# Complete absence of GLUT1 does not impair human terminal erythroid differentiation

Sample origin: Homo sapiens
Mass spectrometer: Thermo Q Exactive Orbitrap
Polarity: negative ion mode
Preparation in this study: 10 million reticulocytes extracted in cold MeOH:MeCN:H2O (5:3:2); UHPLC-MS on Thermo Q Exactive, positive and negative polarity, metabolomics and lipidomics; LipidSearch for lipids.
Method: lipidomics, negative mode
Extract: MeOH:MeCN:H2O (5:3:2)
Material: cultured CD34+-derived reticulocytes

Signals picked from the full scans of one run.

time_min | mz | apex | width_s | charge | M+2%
1.02 | 171.077 | 1.7e4 | 28 | - | -
1.02 | 157.061 | 1.7e4 | 60 | - | -
1.02 | 305.069 | 1.7e4 | 4 | - | -
1.02 | 283.192 | 1.3e4 | 3 | - | -
1.03 | 183.113 | 8.6e4 | 89 | - | -
1.03 | 237.086 | 6.5e4 | 5 | - | -
1.03 | 193.098 | 3.7e4 | 66 | - | -
1.03 | 147.055 | 3.1e4 | 53 | - | -
1.03 | 250.156 | 2.9e4 | 51 | - | -
1.03 | 284.162 | 2.0e4 | 20 | - | -
1.03 | 168.066 | 1.9e4 | 120 | - | -
1.03 | 166.061 | 1.8e4 | 13 | - | -
1.03 | 219.113 | 1.8e4 | 60 | - | -
1.03 | 216.848 | 1.7e4 | 7 | - | -
1.03 | 607.077 | 1.7e4 | 4 | - | -
1.03 | 198.856 | 1.5e4 | 25 | - | -
1.03 | 235.170 | 1.5e4 | 3 | - | -
1.03 | 238.089 | 3.3e4 | 9 | - | -
1.03 | 212.129 | 2.4e4 | 64 | - | -
1.03 | 242.079 | 2.2e4 | 11 | - | -
1.03 | 236.079 | 2.0e4 | 9 | - | -
1.03 | 342.044 | 1.9e4 | 5 | - | -
1.03 | 399.979 | 1.8e4 | 4 | - | -
1.03 | 179.101 | 1.8e4 | 12 | - | -
1.03 | 226.120 | 1.6e4 | 20 | - | -
1.04 | 153.867 | 1.5e5 | 8 | - | -
1.04 | 176.858 | 1.2e5 | 27 | - | -
1.04 | 295.050 | 1.1e5 | 7 | - | -
1.04 | 322.069 | 5.9e4 | 6 | - | -
1.04 | 196.854 | 4.0e4 | 25 | - | -
1.04 | 237.081 | 3.3e4 | 7 | - | -
1.04 | 167.833 | 2.9e4 | 9 | - | -
1.04 | 194.853 | 2.7e4 | 17 | - | -
1.04 | 193.854 | 2.5e4 | 27 | - | -
1.04 | 195.855 | 1.9e4 | 2 | - | -
1.04 | 565.048 | 1.9e4 | 7 | - | -
1.04 | 144.865 | 1.9e4 | 4 | - | -
1.04 | 157.862 | 1.9e4 | 4 | - | -
1.04 | 335.089 | 1.8e4 | 4 | - | -
1.04 | 263.151 | 1.7e4 | 20 | - | -
1.04 | 141.021 | 1.7e4 | 4 | - | -
1.04 | 212.845 | 1.7e4 | 5 | - | -
1.04 | 177.066 | 1.5e4 | 26 | - | -
1.04 | 252.074 | 1.5e4 | 4 | - | -
1.04 | 198.851 | 1.5e4 | 3 | - | -
1.05 | 165.836 | 8.2e4 | 9 | - | -
1.05 | 163.839 | 8.0e4 | 10 | - | -
1.05 | 211.075 | 6.9e4 | 7 | - | -
1.05 | 606.075 | 6.9e4 | 8 | - | -
1.05 | 245.093 | 1.9e4 | 8 | - | -
1.05 | 190.855 | 1.9e4 | 27 | - | -
1.05 | 154.868 | 1.7e4 | 4 | - | -
1.05 | 1028.157 | 1.6e4 | 28 | - | -
1.05 | 357.050 | 1.4e4 | 2 | - | -
1.05 | 155.865 | 9.4e4 | 8 | - | -
1.05 | 354.061 | 5.7e4 | 6 | - | -
1.05 | 237.079 | 3.3e4 | 7 | - | -
1.05 | 401.097 | 2.2e4 | 7 | - | -
1.05 | 240.051 | 2.0e4 | 11 | - | -
1.05 | 245.106 | 1.9e4 | 5 | - | -
1.05 | 254.090 | 1.5e4 | 2 | - | -
1.05 | 132.029 | 1.2e4 | 2 | - | -
1.06 | 209.118 | 3.8e4 | 5 | - | -
1.06 | 170.832 | 3.7e4 | 15 | - | -
1.06 | 320.098 | 3.3e4 | 9 | - | -
1.06 | 168.835 | 2.3e4 | 12 | - | -
1.06 | 190.859 | 2.3e4 | 12 | - | -
1.06 | 198.088 | 1.5e4 | 27 | - | -
1.06 | 287.151 | 1.2e4 | 4 | - | -
1.06 | 1178.176 | 1.1e4 | 4 | - | -
1.07 | 164.020 | 4.1e4 | 40 | - | -
1.07 | 265.050 | 1.7e4 | 6 | - | -
1.07 | 192.855 | 1.4e4 | 3 | - | -
1.07 | 261.136 | 1.3e4 | 8 | - | -
1.07 | 172.105 | 1.2e4 | 27 | - | -
1.07 | 163.061 | 1.1e4 | 22 | - | -
1.08 | 226.181 | 1.5e4 | 3 | - | -
1.09 | 239.129 | 1.6e5 | 3 | 1 | -
1.09 | 266.104 | 2.2e4 | 2 | - | -
1.10 | 654.111 | 3.2e4 | 3 | - | -
1.10 | 263.129 | 1.5e4 | 2 | - | -
1.10 | 154.106 | 1.0e4 | 16 | - | -
1.10 | 201.149 | 9.2e3 | 6 | - | -
1.10 | 817.158 | 8.5e3 | 4 | - | -
1.11 | 526.223 | 7.1e4 | 3 | 1 | -
1.11 | 238.119 | 9.6e3 | 9 | - | -
1.12 | 207.138 | 1.7e4 | 6 | - | -
1.12 | 206.129 | 8.7e3 | 10 | - | -
1.12 | 301.121 | 8.3e4 | 3 | - | -
1.12 | 417.228 | 6.7e4 | 3 | 1 | -
1.12 | 307.155 | 1.5e4 | 3 | - | -
1.12 | 251.165 | 1.5e4 | 4 | - | -
1.12 | 173.092 | 1.0e4 | 3 | - | -
1.12 | 282.252 | 9.1e3 | 3 | - | -
1.13 | 296.978 | 3.0e4 | 3 | - | -
1.13 | 201.940 | 1.0e4 | 3 | - | -
1.14 | 362.970 | 1.2e5 | 3 | - | -
1.14 | 237.973 | 1.3e4 | 2 | - | -
1.14 | 221.082 | 1.2e4 | 5 | - | -
1.14 | 285.207 | 1.0e4 | 3 | - | -
1.14 | 281.151 | 9.7e3 | 5 | - | -
1.14 | 271.166 | 9.7e3 | 3 | - | -
1.14 | 167.118 | 9.1e3 | 7 | - | -
1.15 | 611.251 | 1.6e4 | 2 | - | -
1.15 | 241.119 | 1.2e4 | 11 | - | -
1.15 | 201.077 | 9.6e3 | 6 | - | -
1.15 | 407.280 | 1.5e5 | 3 | 1 | -
1.15 | 227.108 | 2.3e4 | 3 | - | -
1.16 | 297.171 | 1.3e4 | 3 | - | -
1.16 | 265.156 | 1.2e4 | 8 | - | -
1.16 | 182.950 | 1.1e4 | 6 | - | -
1.17 | 223.145 | 3.1e4 | 56 | - | -
1.17 | 137.034 | 1.4e4 | 52 | - | -
1.17 | 308.162 | 1.2e4 | 10 | - | -
1.17 | 267.135 | 9.5e3 | 2 | - | -
1.17 | 287.151 | 9.0e3 | 4 | - | -
1.17 | 237.124 | 1.7e4 | 27 | - | -
1.17 | 225.160 | 1.5e4 | 25 | - | -
1.17 | 327.135 | 1.2e4 | 2 | - | -
1.17 | 134.071 | 1.1e4 | 9 | - | -
1.17 | 237.978 | 9.6e3 | 3 | - | -
1.17 | 244.155 | 8.5e3 | 4 | - | -
1.18 | 1227.339 | 5.1e4 | 2 | 1 | 37
1.18 | 267.114 | 4.9e4 | 3 | - | -
1.18 | 569.172 | 4.3e4 | 3 | 1 | -
1.18 | 208.950 | 3.6e4 | 109 | - | -
1.18 | 614.173 | 3.2e4 | 3 | - | -
1.18 | 695.169 | 2.2e4 | 2 | - | -
1.18 | 669.401 | 1.4e4 | 3 | - | -
1.18 | 601.166 | 1.2e4 | 2 | - | -
1.18 | 178.061 | 1.1e4 | 8 | - | -
1.18 | 253.156 | 1.1e4 | 21 | - | -
1.18 | 301.166 | 1.0e4 | 4 | - | -
1.18 | 198.077 | 9.2e3 | 3 | - | -
1.18 | 176.092 | 8.7e3 | 9 | - | -
1.19 | 239.067 | 1.2e4 | 4 | - | -
1.19 | 132.922 | 1.1e4 | 34 | - | -
1.19 | 237.871 | 9.8e3 | 4 | - | -
1.19 | 212.910 | 9.3e3 | 5 | - | -
1.19 | 134.060 | 8.7e3 | 3 | - | -
1.19 | 212.112 | 8.5e3 | 3 | - | -
1.19 | 202.939 | 8.1e3 | 2 | - | -
1.19 | 211.097 | 1.3e4 | 9 | - | -
1.19 | 242.184 | 1.2e4 | 2 | - | -
1.19 | 175.133 | 7.9e3 | 3 | - | -
1.20 | 490.229 | 1.3e4 | 2 | - | -
1.20 | 243.135 | 1.0e4 | 8 | - | -
1.20 | 194.082 | 7.7e3 | 3 | - | -
1.21 | 213.908 | 1.5e4 | 25 | - | -
1.21 | 245.150 | 1.4e4 | 25 | - | -
1.21 | 178.087 | 1.0e4 | 3 | - | -
1.21 | 182.118 | 9.3e3 | 4 | - | -
1.21 | 876.147 | 1.5e4 | 16 | - | -
1.21 | 189.979 | 1.4e4 | 23 | - | -
1.21 | 610.336 | 1.2e4 | 6 | - | -
1.21 | 257.140 | 8.9e3 | 3 | - | -
1.22 | 263.165 | 1.7e5 | 3 | 1 | -
1.22 | 174.001 | 1.1e4 | 10 | - | -
1.23 | 219.175 | 6.0e4 | 3 | 1 | -
1.23 | 143.990 | 2.2e4 | 90 | - | -
1.23 | 213.055 | 1.3e4 | 2 | - | -
1.23 | 158.089 | 9.6e3 | 3 | - | -
1.23 | 153.055 | 8.2e3 | 4 | - | -
1.23 | 322.177 | 7.5e3 | 3 | - | -
1.24 | 417.228 | 1.0e4 | 3 | - | -
1.24 | 201.077 | 9.1e3 | 2 | - | -
1.25 | 1157.169 | 1.0e4 | 8 | - | -
1.25 | 234.872 | 7.1e3 | 3 | - | -
1.25 | 409.223 | 1.8e4 | 3 | - | -
1.25 | 242.140 | 1.0e4 | 5 | - | -
1.26 | 267.114 | 8.8e4 | 3 | 1 | -
1.26 | 186.121 | 7.1e3 | 3 | - | -
1.27 | 275.166 | 5.6e4 | 3 | 1 | -
1.27 | 283.192 | 1.9e4 | 9 | - | -
1.27 | 238.912 | 1.8e4 | 38 | - | -
1.27 | 241.072 | 1.7e4 | 9 | - | -
1.27 | 265.145 | 1.4e4 | 3 | - | -
1.27 | 301.166 | 1.1e4 | 5 | - | -
1.27 | 354.061 | 7.4e3 | 2 | - | -
1.27 | 483.152 | 1.5e4 | 7 | - | -
1.27 | 206.906 | 8.5e3 | 2 | - | -
1.27 | 251.129 | 8.2e3 | 2 | - | -
1.27 | 376.226 | 7.5e3 | 3 | - | -
1.28 | 222.077 | 1.9e4 | 3 | - | -
1.28 | 1158.169 | 1.0e4 | 7 | - | -
1.28 | 1029.156 | 8.8e3 | 5 | - | -
1.28 | 295.228 | 8.3e3 | 4 | - | -
1.29 | 309.171 | 9.2e4 | 4 | 1 | -
1.29 | 285.207 | 2.6e4 | 6 | - | -
1.29 | 216.994 | 1.0e4 | 13 | - | -
1.30 | 174.992 | 3.3e4 | 74 | - | -
1.30 | 440.265 | 1.9e4 | 2 | - | -
1.30 | 373.142 | 1.9e4 | 2 | - | -
1.30 | 265.181 | 1.3e4 | 4 | - | -
1.30 | 241.108 | 1.3e4 | 9 | - | -
1.30 | 218.999 | 1.1e4 | 16 | - | -
1.30 | 279.160 | 1.1e4 | 2 | - | -
1.30 | 231.143 | 1.0e4 | 17 | - | -
1.30 | 239.067 | 1.0e4 | 6 | - | -
1.30 | 227.990 | 8.3e3 | 6 | - | -
